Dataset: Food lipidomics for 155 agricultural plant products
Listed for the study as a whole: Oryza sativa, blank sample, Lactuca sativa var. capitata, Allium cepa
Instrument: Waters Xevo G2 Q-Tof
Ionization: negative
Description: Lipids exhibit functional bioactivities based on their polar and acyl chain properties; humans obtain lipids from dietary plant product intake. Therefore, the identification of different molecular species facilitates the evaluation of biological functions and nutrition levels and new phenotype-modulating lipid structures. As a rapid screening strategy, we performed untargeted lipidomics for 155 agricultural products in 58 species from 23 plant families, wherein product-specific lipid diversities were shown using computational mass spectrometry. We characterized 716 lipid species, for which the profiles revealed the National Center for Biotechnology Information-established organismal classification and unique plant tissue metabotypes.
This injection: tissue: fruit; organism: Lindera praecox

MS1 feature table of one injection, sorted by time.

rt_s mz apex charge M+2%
385 142.8793 2.7e2 - -
385 876.7119 3.0e2 - -
385 121.0394 1.9e2 - -
385 195.8109 1.9e2 - -
385 1049.7417 1.6e2 - -
386 727.6786 5.3e2 - -
386 136.0511 4.5e2 - -
386 1152.8870 3.4e2 - -
386 1182.9146 3.3e2 - -
386 123.0555 2.2e2 - -
386 755.4442 2.2e2 - -
386 647.4597 1.7e2 - -
386 1443.9036 1.6e2 - -
386 182.8388 2.4e2 - -
386 685.4831 1.6e2 - -
386 1101.7648 7.3e2 - -
386 758.4607 5.7e2 - -
386 1367.9354 2.0e2 - -
386 772.3932 1.8e2 - -
386 1208.9595 1.9e2 - -
387 755.5677 2.4e2 - -
387 736.4695 1.8e2 - -
387 870.6176 3.8e2 - -
387 1181.9179 2.1e2 - -
387 1127.8810 2.1e2 - -
387 755.4246 2.0e2 - -
387 694.4508 4.9e2 - -
387 1181.9387 3.7e2 - -
387 757.4577 2.8e2 - -
387 1205.9237 2.4e2 - -
388 1369.9412 4.7e2 - -
388 793.4370 4.6e2 - -
388 1151.8658 3.3e2 1 -
388 1155.9013 1.8e2 1 -
388 1366.9342 1.8e2 - -
388 870.6232 3.1e2 - -
388 1156.9358 2.9e2 - -
388 759.4772 2.7e2 - -
388 106.0395 2.2e2 - -
388 134.8957 2.0e2 - -
388 847.6718 1.6e2 - -
388 760.4617 1.7e2 - -
389 734.4570 5.2e2 - -
389 756.4379 3.9e2 - -
389 144.8836 3.5e2 - -
389 322.7166 3.4e2 - -
389 147.0597 2.7e2 - -
389 1127.8872 2.2e2 - -
389 759.4572 2.1e2 - -
389 670.4529 5.3e2 - -
389 1178.8967 2.8e2 1 -
389 159.9762 2.4e2 - -
389 101.9378 2.5e2 - -
389 627.5481 2.0e2 - -
389 1343.9228 1.8e2 - -
389 755.4358 1.9e2 - -
390 142.8836 6.1e2 - -
390 320.7172 4.2e2 - -
390 674.4926 3.4e2 - -
390 123.0577 3.0e2 - -
390 780.4528 3.0e2 - -
390 1181.9189 2.3e2 - -
390 735.4640 3.8e2 - -
390 109.0431 5.7e2 - -
390 1465.9038 2.2e2 - -
390 732.4421 2.2e2 - -
391 873.6844 2.5e2 - -
391 875.7105 2.3e2 - -
391 855.6664 6.5e2 - -
391 698.4881 6.0e2 - -
391 756.4551 3.9e2 - -
391 130.0470 1.8e2 - -
391 753.4245 1.6e2 - -
391 101.9325 2.9e2 - -
391 1155.9097 2.7e2 1 -
391 1466.9163 2.6e2 - -
391 876.7237 1.9e2 - -
392 870.6121 3.4e2 - -
392 721.9710 1.7e2 - -
392 1152.8975 3.6e2 - -
392 735.4544 2.2e2 - -
392 1177.9143 2.5e2 1 -
392 124.0494 2.4e2 - -
392 797.4092 1.9e2 - -
392 848.6789 1.8e2 - -
392 142.8859 3.2e2 - -
393 771.3915 3.6e2 - -
393 1368.9156 2.9e2 - -
393 769.4327 5.4e2 - -
393 195.8107 2.6e2 - -
393 674.4776 3.8e2 - -
393 130.0409 2.0e2 - -
393 855.6647 5.3e2 1 -
393 197.8100 4.7e2 - -
393 758.4591 3.7e2 - -
393 545.4969 3.1e2 - -
393 144.8810 3.0e2 - -
393 753.5444 2.2e2 - -
394 1207.9373 3.8e2 - -
394 546.4922 2.0e2 - -
